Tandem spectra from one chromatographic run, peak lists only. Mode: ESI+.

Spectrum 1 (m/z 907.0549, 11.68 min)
[226.9505, 100],[770.8615, 42],[430.9104, 34],[702.8622, 32],[498.9082, 31],[634.8798, 29],[158.9636, 24],[294.9407, 20],[362.9286, 19],[566.8889, 17],[903.5859, 15],[508.5884, 15],[431.9149, 12],[663.3104, 11],[269.9862, 11],[531.2568, 10],[604.9356, 10],[635.8804, 10],[642.7157, 10],[364.9501, 9],[347.1737, 9],[561.2202, 9],[227.9533, 9],[904.4396, 9],[438.1505, 9],[427.9921, 9],[437.1971, 9],[903.4375, 9],[729.6910, 8],[413.1418, 8],[542.5399, 8],[547.3246, 8],[146.1213, 8],[557.7559, 8],[657.1489, 8],[504.2446, 8]

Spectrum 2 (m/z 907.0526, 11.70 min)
[226.9518, 100],[362.9244, 33],[770.8631, 26],[294.9412, 19],[430.9110, 19],[903.5756, 17],[702.8621, 16],[158.9648, 15],[904.7053, 13],[566.8859, 13],[174.9466, 11],[263.1789, 11],[357.1926, 11],[903.4233, 10],[904.4339, 10],[306.8902, 10],[825.5240, 9],[762.6127, 9],[265.9612, 9],[401.2671, 9],[434.8943, 9],[486.6550, 9],[852.8075, 9],[297.2581, 8],[301.2133, 8],[635.8918, 8],[903.7491, 8],[534.2645, 8],[551.9191, 8],[701.5408, 8],[877.8380, 8],[196.1799, 8],[252.8895, 8],[522.6496, 8],[771.3093, 8],[344.9667, 8]

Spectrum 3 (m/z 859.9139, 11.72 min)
[533.3805, 100],[226.9501, 97],[449.2878, 83],[158.9612, 78],[857.7038, 76],[757.5906, 74],[461.3620, 65],[498.8910, 65],[494.5621, 63],[790.4548, 62],[646.5115, 57],[796.7615, 57],[857.5068, 55],[553.0181, 53],[450.2874, 52],[720.0243, 49],[857.6473, 49],[437.3602, 48],[728.7728, 47],[522.5917, 46],[556.8487, 46],[503.2452, 44],[469.3481, 43],[290.2626, 42],[430.9015, 41],[265.1485, 41],[501.2139, 41],[246.1125, 40],[552.5192, 40],[583.2250, 40],[856.5887, 40],[405.0829, 39],[449.3842, 39],[463.3720, 39],[552.8496, 39],[722.0815, 38]

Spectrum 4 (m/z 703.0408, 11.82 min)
[431.0184, 100],[227.0048, 83],[363.0137, 40],[567.0255, 30],[159.0010, 29],[499.0228, 23],[699.6548, 19],[295.0053, 15],[432.0195, 15],[699.1799, 10],[669.6398, 9],[433.0201, 9],[700.9285, 8],[497.4753, 7],[639.4036, 7],[501.5141, 7],[601.6398, 7],[635.0375, 7],[670.6256, 7],[698.7964, 7],[334.0269, 6],[569.5383, 6],[305.2897, 6],[533.4929, 6],[461.5184, 6],[631.6239, 6],[265.0801, 6],[417.3378, 6],[663.6111, 6],[699.8271, 6],[201.0944, 6],[229.2611, 6],[700.6724, 6],[700.7780, 6],[700.8300, 6],[335.2611, 5]

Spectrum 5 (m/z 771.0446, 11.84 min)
[227.0596, 100],[499.1416, 58],[363.1034, 41],[431.1239, 39],[567.1617, 31],[635.1876, 30],[159.0408, 30],[364.1027, 12],[703.2003, 12],[295.0772, 10],[474.1276, 8],[500.1438, 8],[552.1854, 8],[51.9502, 7],[397.4625, 7],[431.1976, 7],[345.3181, 7],[293.0955, 6],[567.2253, 6],[636.5300, 6],[363.2477, 6],[346.3323, 6],[708.8998, 6],[231.2431, 6],[432.1488, 6],[568.1697, 6],[631.7781, 6],[666.8175, 6],[344.0062, 6],[448.1167, 6],[467.4119, 6],[413.3971, 6],[568.0226, 6],[318.1267, 5],[466.0229, 5],[522.8476, 5]

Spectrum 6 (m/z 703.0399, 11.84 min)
[227.0610, 100],[431.1200, 55],[159.0397, 37],[499.1431, 24],[699.3373, 22],[363.1047, 22],[295.0777, 15],[364.1041, 14],[432.1193, 14],[567.1638, 14],[669.7957, 8],[228.0664, 8],[699.9526, 8],[397.0499, 8],[699.8249, 7],[564.7634, 7],[173.1610, 6],[237.2567, 6],[700.3359, 6],[161.0439, 5],[184.9778, 5],[552.6672, 5],[635.1913, 5],[233.0081, 5],[567.3160, 5],[661.7386, 5],[251.2447, 5],[666.2419, 5],[123.1040, 5],[287.3276, 5],[700.0811, 5],[180.1664, 5],[417.4378, 5],[431.4663, 5],[478.9159, 5],[501.2375, 5]

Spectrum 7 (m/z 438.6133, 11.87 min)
[286.9598, 100],[241.2159, 92],[164.9062, 82],[302.3234, 80],[227.0596, 75],[371.3456, 73],[212.7933, 68],[434.0707, 68],[212.1840, 63],[327.3593, 63],[373.3434, 63],[406.4091, 63],[357.3159, 60]

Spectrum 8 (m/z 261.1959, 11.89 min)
[247.2450, 100],[259.2750, 94],[223.2176, 87],[213.2442, 79],[189.0778, 77],[195.1611, 77],[259.2393, 70]

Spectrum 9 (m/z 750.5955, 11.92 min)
[709.7253, 100],[711.7257, 58],[710.7300, 39],[712.7250, 22],[747.9419, 12],[747.2121, 11],[303.3324, 11],[494.8082, 10],[653.6395, 9],[567.1660, 9],[748.2184, 8],[669.7731, 8],[713.7449, 8],[184.2185, 7],[210.1859, 7],[522.8669, 7],[697.7058, 7],[227.1996, 7],[557.1139, 7],[631.7350, 7],[459.1874, 7],[228.0612, 7],[311.0738, 7],[577.8007, 7],[530.1197, 6],[585.6741, 6],[711.8091, 6],[351.2477, 6],[705.4719, 6],[409.3894, 6],[443.0341, 6],[452.4559, 6],[557.0528, 6],[619.3342, 6],[710.9087, 6],[731.6638, 6]

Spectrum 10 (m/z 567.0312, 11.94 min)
[363.0136, 100],[227.0044, 49],[159.0028, 41],[295.0090, 32],[431.0170, 31],[565.4833, 13],[564.7559, 12],[521.7289, 9],[146.1537, 9],[529.4490, 9],[434.1439, 8],[337.3185, 8],[533.4499, 8],[524.9615, 7],[395.7570, 7],[349.2471, 7],[525.9606, 7],[145.0226, 7],[173.0850, 7],[228.0091, 7],[90.9980, 7],[282.3470, 7],[179.1411, 7],[364.0218, 6],[563.6226, 6],[365.0204, 6],[443.2061, 6],[510.6776, 6],[548.6292, 6],[522.6851, 6],[564.6454, 6],[432.0193, 6]

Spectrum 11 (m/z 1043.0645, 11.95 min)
[227.0049, 100],[363.0132, 55],[431.0154, 28],[771.0397, 20],[907.0363, 19],[975.0428, 15],[216.9689, 15],[159.0001, 14],[703.0270, 12],[499.0222, 12],[742.0508, 10],[430.9567, 9],[557.0006, 9],[626.9967, 9],[931.4722, 9],[399.3602, 8],[495.6909, 8],[773.8510, 8],[488.9829, 8],[223.0352, 8],[767.6240, 8],[824.5615, 8],[584.0095, 8],[775.5184, 8],[841.1548, 8],[941.5460, 8],[435.3930, 7],[644.4948, 7],[617.3461, 7],[704.0220, 7],[522.7113, 7],[539.1374, 7],[862.9224, 7],[295.0137, 6],[1041.0143, 6],[862.0676, 6]

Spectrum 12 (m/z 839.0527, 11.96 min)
[226.9498, 100],[362.9277, 52],[702.8583, 36],[566.8837, 33],[430.9122, 31],[634.8796, 19],[158.9630, 18],[571.7169, 13],[498.9009, 12],[703.8693, 12],[137.0990, 12],[321.1164, 11],[584.8624, 11],[226.9822, 11],[213.0788, 10],[704.8620, 10],[432.1865, 10],[568.8868, 10],[136.1174, 9],[227.9587, 9],[364.2472, 9],[434.8590, 9],[322.8840, 9],[503.3704, 9],[537.4727, 9],[771.4603, 9],[363.9321, 8],[537.0991, 8],[663.9111, 8],[699.4623, 8],[733.9824, 8],[736.6535, 8],[796.2976, 8],[767.6512, 8],[835.7392, 8],[493.1892, 8]

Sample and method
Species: Cyanobacteria
Acquired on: maXis
Preparation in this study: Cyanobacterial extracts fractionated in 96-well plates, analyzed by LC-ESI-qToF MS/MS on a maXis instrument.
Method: LC-ESI-qToF MS/MS, maXis
Study: Cyanobacteria
MassIVE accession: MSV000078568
